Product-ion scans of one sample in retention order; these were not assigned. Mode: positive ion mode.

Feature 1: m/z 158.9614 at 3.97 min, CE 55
{55.9353, 3%} {60.9873, 3%} {78.9977, 35%} {97.0081, 100%} {106.9924, 37%} {120.0239, 8%} {125.0028, 54%} {130.0081, 4%} {148.0189, 4%}

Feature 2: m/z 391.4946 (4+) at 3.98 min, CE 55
{114.5655, 25%} {115.0395, 13%} {123.1173, 29%} {143.0943, 31%} {145.0496, 69%} {149.0235, 100%} {159.0655, 31%} {184.1333, 17%} {202.1076, 100%} {203.1105, 10%} {206.4158, 14%} {216.1231, 50%} {285.1812, 13%} {1045.7427, 9%}

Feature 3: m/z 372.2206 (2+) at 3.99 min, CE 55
{80.4318, 25%} {81.0705, 67%} {84.0814, 54%} {89.0604, 31%} {99.0445, 72%} {101.0238, 29%} {102.0917, 34%} {114.5656, 38%} {123.1170, 56%} {145.0497, 100%} {159.0653, 41%} {202.1074, 45%} {208.1857, 40%} {216.1231, 31%}

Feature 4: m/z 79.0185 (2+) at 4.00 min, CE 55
{56.9656, 48%} {60.9873, 8%} {67.5107, 11%} {76.5158, 12%} {79.0185, 3%} {85.5210, 4%} {95.0496, 4%} {97.0081, 100%} {120.0239, 14%}

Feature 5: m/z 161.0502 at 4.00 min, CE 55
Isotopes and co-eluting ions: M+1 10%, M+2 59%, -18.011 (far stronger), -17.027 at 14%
{56.9656, 4%} {78.9978, 3%} {84.9604, 3%} {91.0548, 3%} {97.0081, 13%} {114.9713, 3%} {118.0654, 4%} {120.0239, 10%} {138.0343, 100%} {161.0504, 16%}

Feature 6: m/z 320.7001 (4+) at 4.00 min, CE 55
{99.0446, 32%} {102.0918, 20%} {114.5655, 23%} {123.1171, 46%} {143.0944, 29%} {145.0497, 58%} {159.0653, 28%} {202.1076, 75%} {208.0550, 17%} {216.1233, 41%} {236.0865, 18%} {279.0923, 18%} {287.1451, 14%} {297.1028, 100%}

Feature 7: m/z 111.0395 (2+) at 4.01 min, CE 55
{55.0188, 21%} {55.0551, 24%} {68.9528, 72%} {70.9425, 42%} {86.9934, 34%} {88.9528, 29%} {96.5313, 58%} {100.0248, 40%} {105.0037, 100%} {105.5366, 31%} {106.0043, 33%} {128.0194, 24%} {202.3432, 49%} {202.3553, 71%}

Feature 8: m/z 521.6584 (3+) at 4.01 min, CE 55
{115.0395, 11%} {118.4197, 11%} {123.1171, 35%} {145.0497, 38%} {159.0655, 30%} {202.1075, 100%} {204.7383, 44%} {216.1233, 43%} {304.8718, 34%} {308.5725, 11%} {913.5887, 14%} {1043.2678, 14%} {1391.2650, 15%} {1423.4805, 12%}

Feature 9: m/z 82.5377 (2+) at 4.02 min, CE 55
{55.0551, 7%} {56.9656, 50%} {62.0247, 5%} {67.5107, 12%} {71.0299, 100%} {71.5302, 14%} {72.0286, 11%} {76.5160, 4%} {80.0351, 37%} {82.5378, 21%} {91.5429, 5%} {100.0249, 24%} {118.0353, 7%} {148.9689, 4%}

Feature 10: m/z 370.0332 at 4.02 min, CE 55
{130.0654, 11%} {143.0945, 24%} {145.0498, 66%} {159.0655, 22%} {184.1333, 8%} {202.1076, 100%} {202.9715, 30%} {203.1110, 10%} {216.1234, 41%} {228.1233, 12%} {301.0863, 9%} {304.8618, 12%} {304.8828, 12%} {324.2180, 13%}

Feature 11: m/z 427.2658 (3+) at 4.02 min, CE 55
{99.0446, 34%} {102.0919, 30%} {115.0393, 22%} {123.1173, 56%} {128.1073, 28%} {136.0759, 18%} {139.1232, 22%} {143.0943, 22%} {145.0497, 74%} {159.0654, 43%} {202.1076, 100%} {203.1111, 13%} {215.1392, 20%} {216.1232, 45%}

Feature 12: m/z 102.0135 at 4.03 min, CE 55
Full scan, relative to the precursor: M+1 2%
{60.9873, 10%} {78.9977, 31%} {97.0081, 100%}

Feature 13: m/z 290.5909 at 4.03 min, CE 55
{102.0919, 35%} {114.5656, 21%} {123.1172, 80%} {132.0115, 20%} {138.0342, 29%} {143.0943, 23%} {145.0495, 64%} {160.0551, 19%} {161.0587, 18%} {174.0707, 16%} {202.1077, 100%} {265.0437, 17%} {267.0587, 24%} {272.1259, 27%}

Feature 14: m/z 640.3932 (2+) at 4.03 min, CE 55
{99.0447, 55%} {102.0918, 47%} {115.0395, 41%} {123.1173, 78%} {145.0495, 52%} {159.0655, 100%} {166.1595, 15%} {184.1341, 16%} {202.1078, 95%} {204.2489, 19%} {204.2601, 35%} {216.1235, 71%} {285.1812, 33%} {304.8643, 24%}

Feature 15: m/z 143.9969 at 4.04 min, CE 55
{62.9299, 75%} {71.0038, 17%} {71.1038, 26%} {78.9978, 28%} {84.9604, 49%} {97.0081, 92%} {102.9705, 18%} {116.1243, 15%} {120.0240, 72%} {121.9665, 100%} {138.0343, 41%}

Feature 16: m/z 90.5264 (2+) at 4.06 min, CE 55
{56.9656, 52%} {65.0393, 11%} {67.5106, 18%} {68.9529, 100%} {71.2318, 9%} {71.2645, 9%} {71.2757, 10%} {72.9376, 11%} {76.5159, 9%} {84.4516, 9%} {87.0046, 10%} {95.4686, 12%} {113.9643, 36%} {131.9741, 10%}

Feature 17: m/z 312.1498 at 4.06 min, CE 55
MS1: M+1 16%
{158.0394, 38%} {160.0550, 100%} {178.0779, 24%} {179.0859, 61%} {180.0891, 20%} {183.0712, 10%} {225.1179, 16%} {229.0765, 7%} {243.1285, 22%} {253.1127, 13%} {269.1077, 33%} {271.1234, 19%} {287.1185, 8%} {289.1339, 32%}

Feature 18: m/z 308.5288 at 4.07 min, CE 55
{143.0943, 35%} {145.0497, 77%} {159.0655, 25%} {184.1336, 11%} {202.1075, 100%} {203.1106, 10%} {207.2832, 11%} {211.0187, 7%} {216.1231, 44%} {219.0917, 9%} {227.1390, 16%} {247.0866, 26%} {262.0981, 9%} {264.1126, 8%}

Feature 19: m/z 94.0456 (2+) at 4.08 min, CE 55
{67.0550, 36%} {90.5313, 19%} {91.0017, 58%} {91.0548, 18%} {91.4820, 30%} {92.0002, 15%} {104.9083, 20%} {121.9581, 43%} {123.9550, 23%} {130.9585, 44%} {132.9551, 19%} {148.9689, 100%} {150.9659, 36%} {171.9851, 28%}

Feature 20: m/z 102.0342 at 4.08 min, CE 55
{60.9873, 9%} {78.9977, 29%} {97.0081, 100%}

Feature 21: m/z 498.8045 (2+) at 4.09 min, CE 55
{81.0706, 58%} {84.0814, 100%} {95.0862, 14%} {99.0446, 52%} {102.0917, 49%} {115.0392, 39%} {123.1172, 81%} {143.0945, 17%} {145.0498, 56%} {159.0654, 68%} {202.1076, 73%} {216.1231, 69%} {228.1228, 11%} {285.1819, 14%}

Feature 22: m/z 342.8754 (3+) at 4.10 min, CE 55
{81.0705, 53%} {84.0816, 52%} {86.0971, 83%} {99.0446, 32%} {102.0919, 60%} {114.5656, 27%} {123.1170, 48%} {139.0028, 35%} {145.0497, 79%} {194.9664, 28%} {202.1075, 63%} {229.1549, 100%} {304.8712, 80%} {314.0818, 93%}

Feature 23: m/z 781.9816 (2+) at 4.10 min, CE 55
{115.0393, 39%} {123.1171, 65%} {145.0498, 70%} {159.0654, 81%} {202.1075, 100%} {207.0015, 22%} {216.1232, 97%} {242.1387, 13%} {284.1862, 16%} {285.1809, 28%} {304.8733, 15%} {324.2175, 17%} {365.6088, 12%} {417.1021, 13%}

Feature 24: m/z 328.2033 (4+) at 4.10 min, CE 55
{99.0446, 13%} {102.0919, 15%} {123.1171, 31%} {129.0184, 9%} {143.0943, 13%} {145.0498, 43%} {202.1075, 38%} {216.1233, 10%} {283.0756, 7%} {284.9558, 8%} {301.0861, 100%} {319.0967, 48%} {323.1183, 8%} {324.1019, 19%}

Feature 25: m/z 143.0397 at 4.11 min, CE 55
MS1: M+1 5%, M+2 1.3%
{60.9874, 17%} {70.0046, 12%} {78.9977, 49%} {97.0081, 77%} {120.0240, 100%} {138.0341, 54%}

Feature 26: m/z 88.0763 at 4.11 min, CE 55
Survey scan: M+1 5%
{60.9585, 1%} {60.9792, 1%} {61.0293, 1%} {88.0763, 100%}

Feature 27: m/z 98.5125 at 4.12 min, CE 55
{56.9656, 100%} {68.9529, 54%} {70.0659, 8%} {71.0499, 3%} {72.9378, 7%} {81.0706, 5%} {87.0047, 4%} {90.9482, 3%}

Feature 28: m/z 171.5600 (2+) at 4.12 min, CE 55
{55.0551, 20%} {56.9656, 45%} {72.0451, 73%} {78.9977, 20%} {83.0862, 18%} {89.0715, 45%} {91.0548, 26%} {97.0081, 100%} {120.0240, 42%} {130.0082, 25%} {130.9667, 17%} {144.0810, 34%} {148.0185, 26%} {148.9771, 24%}

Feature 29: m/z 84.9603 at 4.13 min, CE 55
{56.0503, 3%} {56.9656, 98%} {71.9526, 23%} {84.9604, 100%}

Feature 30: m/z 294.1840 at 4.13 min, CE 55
{120.0578, 43%} {122.0549, 17%} {123.1171, 52%} {143.0944, 18%} {145.0497, 57%} {159.0655, 12%} {160.0549, 30%} {202.1076, 100%} {203.9778, 28%} {208.9843, 11%} {216.1232, 15%} {269.1087, 11%} {285.1125, 76%} {289.1337, 13%}

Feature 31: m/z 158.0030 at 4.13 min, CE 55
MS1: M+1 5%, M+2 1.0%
{78.9977, 40%} {97.0081, 100%} {106.9924, 40%} {120.0239, 7%} {125.0028, 60%} {130.0082, 4%} {148.0187, 4%}

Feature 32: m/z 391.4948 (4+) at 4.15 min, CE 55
{114.5655, 16%} {115.0395, 12%} {123.1171, 39%} {143.0943, 24%} {145.0497, 58%} {149.0236, 46%} {159.0654, 28%} {184.1334, 10%} {202.1076, 100%} {203.1111, 14%} {216.1232, 40%} {228.1234, 9%} {285.1814, 7%} {324.2170, 7%}

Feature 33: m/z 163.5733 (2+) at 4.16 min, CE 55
{56.9656, 50%} {70.0659, 20%} {79.0548, 14%} {80.9458, 29%} {91.0548, 21%} {95.0497, 43%} {97.0081, 17%} {116.9666, 100%} {120.0812, 21%} {133.0286, 73%} {135.0443, 89%} {139.9823, 72%} {165.1390, 18%} {203.9753, 13%}

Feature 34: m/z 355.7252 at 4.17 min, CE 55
{159.0655, 20%} {179.0859, 14%} {184.1337, 17%} {194.1182, 14%} {202.1075, 100%} {203.1115, 10%} {211.1445, 16%} {212.1284, 14%} {216.1231, 33%} {228.1232, 11%} {253.1151, 11%} {284.1854, 10%} {285.0090, 11%} {327.0496, 25%}

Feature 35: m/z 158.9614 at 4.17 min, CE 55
{78.9977, 35%} {97.0081, 100%} {106.9924, 37%} {120.0239, 7%} {125.0028, 56%} {130.0082, 4%} {148.0186, 4%}

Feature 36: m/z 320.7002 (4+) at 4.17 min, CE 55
{99.0445, 37%} {102.0918, 25%} {114.5655, 30%} {115.0392, 16%} {123.1171, 56%} {126.0552, 12%} {143.0942, 45%} {145.0497, 72%} {159.0653, 38%} {202.1074, 100%} {208.0551, 25%} {216.1232, 50%} {287.1459, 20%} {297.1028, 53%}

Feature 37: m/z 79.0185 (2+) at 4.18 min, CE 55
{56.9656, 46%} {58.5055, 3%} {60.9874, 5%} {67.5107, 6%} {76.5159, 9%} {97.0081, 100%} {120.0239, 14%}

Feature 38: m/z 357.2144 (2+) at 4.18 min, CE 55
{58.0660, 25%} {73.0291, 46%} {81.0706, 87%} {84.0814, 81%} {99.0447, 91%} {102.0917, 58%} {114.5656, 49%} {115.0395, 40%} {123.1171, 71%} {143.0944, 50%} {145.0497, 89%} {159.0654, 97%} {202.1077, 100%} {216.1233, 79%}

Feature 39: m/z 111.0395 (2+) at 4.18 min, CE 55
{56.9656, 21%} {68.9528, 81%} {70.9426, 23%} {82.0658, 23%} {86.9934, 26%} {88.9530, 18%} {96.5313, 35%} {100.0249, 42%} {101.0254, 18%} {105.0038, 100%} {105.5366, 29%} {106.0044, 53%} {128.0197, 18%} {204.7514, 46%}

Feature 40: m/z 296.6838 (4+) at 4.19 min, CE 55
{84.0814, 35%} {84.9603, 41%} {99.0446, 27%} {120.0577, 71%} {122.0549, 25%} {123.1172, 57%} {143.0943, 24%} {145.0496, 62%} {159.0656, 24%} {202.1077, 100%} {204.0355, 28%} {216.1236, 21%} {287.1456, 15%} {304.8669, 16%}

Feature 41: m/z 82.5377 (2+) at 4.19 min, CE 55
{55.0550, 7%} {56.9656, 47%} {62.0246, 8%} {67.5107, 12%} {71.0298, 100%} {71.5302, 7%} {72.0286, 8%} {80.0351, 24%} {80.9320, 5%} {82.5377, 26%} {100.0249, 24%} {118.0352, 6%} {121.9581, 6%} {148.9688, 7%}

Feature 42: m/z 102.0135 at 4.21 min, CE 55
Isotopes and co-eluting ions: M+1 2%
{60.9873, 11%} {78.9977, 32%} {97.0081, 100%}

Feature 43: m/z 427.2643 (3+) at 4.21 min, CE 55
{99.0446, 40%} {102.0919, 28%} {114.5656, 14%} {123.1172, 52%} {127.0869, 22%} {128.1074, 46%} {136.0757, 16%} {139.1229, 29%} {143.0943, 19%} {145.0498, 97%} {159.0654, 37%} {202.1075, 100%} {215.1392, 35%} {216.1234, 42%}

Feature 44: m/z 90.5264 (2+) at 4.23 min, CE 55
{56.9656, 74%} {59.0866, 11%} {65.0394, 14%} {67.5107, 21%} {68.9528, 100%} {71.7115, 19%} {71.7330, 13%} {72.9379, 15%} {76.5159, 15%} {79.0185, 11%} {84.4239, 12%} {113.9640, 55%} {115.9644, 13%} {119.2794, 12%}

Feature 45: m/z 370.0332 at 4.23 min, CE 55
{143.0941, 32%} {145.0498, 52%} {159.0652, 18%} {162.7589, 7%} {180.0895, 7%} {202.1075, 100%} {203.1114, 8%} {204.2838, 19%} {216.1230, 40%} {227.1391, 9%} {228.1234, 8%} {301.0858, 19%} {304.8806, 11%} {324.2181, 7%}

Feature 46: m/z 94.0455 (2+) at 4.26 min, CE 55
{67.0550, 35%} {80.9320, 16%} {91.0018, 40%} {91.0548, 17%} {91.4820, 14%} {92.0001, 23%} {102.5094, 21%} {104.9083, 14%} {121.9583, 57%} {123.9550, 19%} {130.9585, 57%} {132.9553, 20%} {148.9689, 100%} {150.9659, 27%}

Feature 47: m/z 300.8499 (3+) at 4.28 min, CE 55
{81.0706, 62%} {84.0815, 26%} {99.0445, 31%} {102.0918, 20%} {120.0577, 100%} {123.1171, 57%} {143.0943, 17%} {145.0498, 37%} {159.0654, 18%} {202.1078, 46%} {204.3643, 21%} {211.0867, 20%} {216.1234, 25%} {272.1267, 18%}

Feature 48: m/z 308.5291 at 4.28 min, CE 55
{143.0942, 31%} {145.0497, 100%} {156.1018, 10%} {159.0655, 18%} {202.1076, 97%} {202.3539, 36%} {202.3660, 23%} {203.1109, 10%} {208.0550, 12%} {216.1233, 43%} {227.1393, 12%} {245.1495, 10%} {253.0296, 11%} {304.8670, 32%}

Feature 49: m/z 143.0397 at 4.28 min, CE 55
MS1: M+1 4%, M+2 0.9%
{60.9874, 14%} {78.9978, 34%} {84.9602, 18%} {97.0081, 68%} {102.0134, 10%} {120.0239, 100%} {132.9153, 9%} {138.0343, 41%}

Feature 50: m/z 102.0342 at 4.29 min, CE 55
{60.9873, 10%} {78.9977, 30%} {97.0081, 100%}

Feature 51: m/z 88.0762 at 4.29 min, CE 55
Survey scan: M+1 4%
{61.0292, 1%} {67.9525, 1%} {88.0763, 100%}

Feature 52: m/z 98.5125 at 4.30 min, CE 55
{56.9431, 3%} {56.9656, 100%} {68.9528, 58%} {70.0659, 8%} {71.0499, 4%} {72.9379, 8%} {81.0706, 5%} {87.0047, 3%}

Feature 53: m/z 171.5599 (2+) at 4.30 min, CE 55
{55.0551, 21%} {56.9656, 56%} {72.0452, 86%} {78.9978, 22%} {83.0862, 27%} {89.0716, 47%} {91.0548, 34%} {97.0081, 100%} {120.0239, 41%} {138.0571, 35%} {144.0811, 52%} {148.0187, 26%} {148.9771, 21%} {160.0522, 22%}

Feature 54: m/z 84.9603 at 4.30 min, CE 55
{56.0503, 3%} {56.9656, 95%} {71.9526, 22%} {84.9604, 100%}

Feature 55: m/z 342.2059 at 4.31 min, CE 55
{123.1172, 46%} {139.0026, 26%} {143.0943, 37%} {145.0497, 100%} {159.0654, 33%} {184.1336, 14%} {194.9665, 13%} {202.1075, 99%} {202.8706, 38%} {216.1232, 43%} {228.1237, 11%} {229.1551, 49%} {245.1500, 11%} {304.8657, 20%}

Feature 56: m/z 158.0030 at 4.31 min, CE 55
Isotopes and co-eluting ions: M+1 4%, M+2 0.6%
{60.9873, 3%} {78.9977, 38%} {97.0081, 100%} {106.9924, 40%} {120.0239, 8%} {125.0028, 53%} {130.0081, 5%} {148.0186, 4%}

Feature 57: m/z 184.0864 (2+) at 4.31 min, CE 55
{56.9657, 61%} {70.0659, 100%} {84.9604, 54%} {86.0971, 30%} {91.0548, 40%} {98.0605, 18%} {105.0340, 23%} {129.0521, 26%} {138.0572, 55%} {138.1280, 62%} {155.1182, 21%} {160.0520, 48%} {169.0575, 31%} {174.9853, 49%}

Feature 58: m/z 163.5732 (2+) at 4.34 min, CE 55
{56.9656, 83%} {70.0659, 31%} {80.9458, 23%} {91.0548, 39%} {95.0497, 45%} {97.0081, 21%} {103.0547, 23%} {116.9666, 97%} {120.0811, 56%} {133.0286, 78%} {135.0443, 100%} {138.0574, 17%} {139.9823, 62%} {165.1389, 18%}

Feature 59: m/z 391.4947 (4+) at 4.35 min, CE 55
{114.5655, 11%} {123.1170, 25%} {143.0943, 23%} {145.0498, 59%} {149.0236, 100%} {150.0271, 8%} {156.1023, 10%} {159.0655, 22%} {179.0856, 8%} {202.1077, 72%} {207.7645, 7%} {216.1233, 32%} {245.1499, 7%} {285.1822, 8%}

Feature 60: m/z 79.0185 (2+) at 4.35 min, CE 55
{56.9656, 39%} {60.9873, 5%} {67.5106, 6%} {76.5159, 8%} {95.0497, 5%} {97.0082, 100%} {120.0239, 14%}

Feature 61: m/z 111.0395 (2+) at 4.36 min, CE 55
{68.0502, 24%} {68.9529, 83%} {68.9979, 35%} {70.9426, 42%} {71.0680, 29%} {71.2815, 23%} {86.9935, 46%} {93.0703, 21%} {96.5313, 46%} {100.0249, 66%} {105.0038, 100%} {105.5366, 41%} {106.0047, 67%} {204.7499, 65%}

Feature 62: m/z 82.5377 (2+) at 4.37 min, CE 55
{55.0551, 10%} {56.9656, 56%} {59.5220, 5%} {62.0248, 6%} {67.5107, 9%} {71.0299, 100%} {72.0287, 12%} {76.5159, 8%} {80.0351, 29%} {82.5378, 27%} {100.0249, 20%} {118.0353, 7%} {121.9584, 6%} {148.9690, 6%}

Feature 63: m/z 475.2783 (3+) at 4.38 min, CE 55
{99.0445, 52%} {114.5656, 23%} {123.1171, 54%} {143.0942, 22%} {145.0497, 100%} {159.0653, 60%} {202.1076, 89%} {216.1231, 56%} {344.4775, 18%} {562.3503, 17%} {682.6056, 17%} {784.8232, 18%} {937.4349, 17%} {1320.9941, 18%}

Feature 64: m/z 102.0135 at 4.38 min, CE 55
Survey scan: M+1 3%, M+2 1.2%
{60.9873, 11%} {78.9978, 33%} {97.0082, 100%}

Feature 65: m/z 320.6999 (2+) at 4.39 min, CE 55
{70.0660, 28%} {81.0706, 53%} {84.0814, 62%} {99.0446, 50%} {123.1171, 52%} {125.0712, 31%} {145.0498, 83%} {193.1338, 74%} {202.1077, 76%} {208.0553, 100%} {216.1234, 31%} {269.1348, 52%} {287.1454, 69%} {297.1303, 27%}

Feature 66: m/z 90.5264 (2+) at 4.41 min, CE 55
{56.9656, 43%} {58.4855, 11%} {65.0394, 12%} {68.9528, 100%} {72.9380, 16%} {76.5158, 13%} {84.4742, 12%} {87.0047, 28%} {105.5367, 13%} {113.9643, 62%} {115.9642, 13%} {118.9669, 11%} {131.9747, 13%} {166.0792, 12%}

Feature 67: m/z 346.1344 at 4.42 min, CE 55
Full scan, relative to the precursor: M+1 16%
{158.0393, 6%} {159.0472, 21%} {160.0550, 95%} {164.0499, 9%} {183.0710, 11%} {259.1024, 24%} {277.1129, 70%} {287.0967, 5%} {295.1234, 15%} {300.1288, 6%} {305.1077, 43%} {323.1183, 100%} {324.1211, 6%} {346.1343, 14%}

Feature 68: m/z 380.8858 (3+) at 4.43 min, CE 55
{81.0706, 66%} {84.0815, 79%} {99.0446, 82%} {102.0920, 37%} {114.5658, 39%} {115.0396, 17%} {123.1171, 65%} {143.0943, 23%} {145.0497, 100%} {159.0653, 70%} {179.0855, 41%} {202.1077, 86%} {207.0480, 21%} {216.1234, 32%}

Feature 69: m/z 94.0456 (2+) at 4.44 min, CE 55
{67.0550, 36%} {90.5313, 16%} {91.0018, 48%} {91.0548, 17%} {91.4820, 16%} {92.0001, 17%} {102.5097, 18%} {104.9083, 20%} {121.9583, 59%} {123.9551, 19%} {130.9586, 70%} {132.9554, 15%} {148.9690, 100%} {150.9661, 33%}

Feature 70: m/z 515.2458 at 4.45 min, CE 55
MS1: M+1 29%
{160.0550, 69%} {227.0975, 34%} {243.1290, 31%} {259.1030, 36%} {277.1136, 85%} {305.1079, 49%} {323.1186, 100%} {340.1599, 31%} {386.1665, 33%} {423.2322, 54%} {451.2282, 91%} {469.2402, 44%} {497.2330, 43%} {515.2451, 35%}

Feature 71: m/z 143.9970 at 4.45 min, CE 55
{62.9298, 75%} {76.0888, 17%} {78.9977, 47%} {79.1085, 21%} {84.9605, 100%} {97.0082, 88%} {120.0239, 74%} {121.9667, 96%} {138.0344, 28%}

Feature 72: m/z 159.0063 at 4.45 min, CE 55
{78.9977, 25%} {97.0081, 100%} {106.9924, 31%} {120.0239, 13%} {125.0028, 48%} {130.0082, 6%} {148.0186, 6%}

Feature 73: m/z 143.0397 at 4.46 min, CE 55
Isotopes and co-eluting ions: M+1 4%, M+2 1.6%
{56.9656, 12%} {60.9872, 13%} {68.0332, 9%} {78.9977, 43%} {84.9604, 15%} {97.0082, 84%} {102.0653, 10%} {120.0239, 100%} {138.0343, 44%}

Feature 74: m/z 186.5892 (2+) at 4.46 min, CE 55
{56.9656, 100%} {70.0659, 41%} {86.0971, 38%} {88.0222, 29%} {143.0600, 19%} {144.0479, 31%} {152.0652, 47%} {161.0704, 78%} {163.5730, 21%} {165.1388, 86%} {172.0285, 14%} {172.5785, 28%} {200.0599, 21%} {225.0546, 22%}

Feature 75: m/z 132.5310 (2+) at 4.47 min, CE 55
{78.9977, 14%} {82.9289, 36%} {86.0970, 61%} {97.0082, 100%} {99.0038, 52%} {104.9084, 93%} {105.0338, 19%} {105.0703, 30%} {117.0577, 19%} {119.8948, 14%} {120.0239, 17%} {122.0196, 93%} {123.9550, 24%} {150.9131, 17%}

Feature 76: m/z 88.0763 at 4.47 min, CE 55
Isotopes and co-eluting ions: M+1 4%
{70.0659, 1%} {74.0478, 1%} {88.0763, 100%}

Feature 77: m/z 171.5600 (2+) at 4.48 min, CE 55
{56.9656, 67%} {70.0659, 27%} {72.0452, 88%} {78.9977, 23%} {83.0861, 28%} {89.0716, 48%} {91.0548, 61%} {97.0082, 100%} {120.0239, 40%} {124.0416, 19%} {138.0571, 57%} {144.0809, 75%} {148.0186, 24%} {160.0520, 50%}

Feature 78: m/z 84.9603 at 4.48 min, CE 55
{56.0503, 3%} {56.9656, 98%} {71.9526, 23%} {84.9603, 100%}

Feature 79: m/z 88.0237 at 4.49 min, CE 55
{67.9524, 56%} {70.0659, 100%} {72.0450, 44%} {88.0221, 56%}

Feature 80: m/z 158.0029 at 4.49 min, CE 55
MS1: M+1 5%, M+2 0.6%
{78.9977, 39%} {97.0081, 100%} {106.9924, 40%} {120.0238, 7%} {125.0028, 54%} {130.0080, 4%}

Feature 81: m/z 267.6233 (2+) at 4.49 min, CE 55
{56.9656, 53%} {70.0658, 70%} {73.0291, 58%} {91.0549, 33%} {120.0811, 46%} {129.0520, 35%} {138.0341, 55%} {138.0569, 30%} {145.0499, 34%} {154.9077, 36%} {160.0518, 56%} {193.1339, 100%} {301.0863, 84%} {319.0973, 34%}

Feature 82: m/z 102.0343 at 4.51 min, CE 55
{60.9873, 11%} {78.9977, 31%} {97.0081, 100%}

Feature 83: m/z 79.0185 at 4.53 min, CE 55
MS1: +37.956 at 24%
{56.9656, 100%} {58.5054, 4%} {60.9873, 12%} {63.9986, 3%} {65.7156, 4%} {67.5106, 13%} {71.1465, 4%} {76.5159, 20%} {79.0185, 6%} {79.0219, 4%}

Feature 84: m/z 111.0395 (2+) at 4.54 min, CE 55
{55.0550, 17%} {68.9528, 84%} {70.9426, 20%} {82.0657, 29%} {83.0499, 18%} {84.0451, 18%} {86.9934, 30%} {93.0705, 19%} {96.5313, 44%} {100.0248, 29%} {105.0038, 100%} {106.0045, 30%} {205.1098, 37%} {205.1210, 21%}

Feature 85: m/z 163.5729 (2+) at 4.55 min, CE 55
{56.9656, 78%} {70.0659, 26%} {79.0549, 21%} {80.9457, 30%} {91.0548, 50%} {95.0497, 56%} {116.9666, 100%} {120.0813, 15%} {121.9582, 22%} {133.0286, 82%} {135.0443, 86%} {138.0570, 18%} {139.9823, 77%} {165.1387, 20%}

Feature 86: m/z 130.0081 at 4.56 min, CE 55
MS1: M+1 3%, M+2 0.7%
{60.9873, 8%} {78.9977, 28%} {97.0081, 100%} {102.0135, 3%} {120.0239, 22%}

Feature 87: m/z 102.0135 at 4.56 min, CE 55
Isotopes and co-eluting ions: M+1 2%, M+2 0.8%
{60.9873, 12%} {78.9977, 32%} {97.0081, 100%}

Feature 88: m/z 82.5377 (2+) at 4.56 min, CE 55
{55.0551, 11%} {56.9656, 64%} {59.5220, 6%} {67.5106, 16%} {71.0299, 100%} {71.5302, 10%} {72.0286, 8%} {76.5159, 10%} {79.0186, 5%} {80.0351, 38%} {82.5378, 18%} {100.0249, 19%} {118.0352, 10%} {148.9691, 6%}

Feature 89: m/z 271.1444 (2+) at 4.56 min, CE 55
{70.0659, 34%} {84.0815, 12%} {86.0971, 16%} {132.0239, 11%} {155.9000, 41%} {158.0395, 35%} {160.0551, 100%} {165.1389, 12%} {183.0710, 14%} {202.4711, 27%} {269.1080, 30%} {285.1131, 22%} {303.1230, 14%} {304.8765, 22%}

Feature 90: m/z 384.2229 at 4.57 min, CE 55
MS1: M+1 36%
{70.0659, 62%} {71.0873, 29%} {72.0816, 31%} {81.0706, 37%} {84.0814, 59%} {86.0971, 48%} {120.0455, 30%} {123.1178, 32%} {130.0652, 47%} {145.0499, 48%} {202.1078, 59%} {304.8663, 100%} {304.8850, 55%} {322.0162, 30%}

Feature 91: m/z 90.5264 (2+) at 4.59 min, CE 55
{56.9656, 73%} {65.0393, 18%} {67.4256, 13%} {67.5106, 17%} {68.3246, 12%} {68.4639, 13%} {68.9529, 100%} {72.9378, 13%} {80.9501, 13%} {87.0044, 13%} {97.0425, 11%} {110.1003, 11%} {113.9640, 40%} {115.9646, 12%}

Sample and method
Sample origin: Bacteroides thetaiotaomicron
Instrument: Thermo Q-Exactive HF
Time: 24 h
Strain: ATCC 29148
Material: microbial cells
Method: Fmoc-derivatization-LC-HRMS
Treatment: 13C-labelled inulin tracer
This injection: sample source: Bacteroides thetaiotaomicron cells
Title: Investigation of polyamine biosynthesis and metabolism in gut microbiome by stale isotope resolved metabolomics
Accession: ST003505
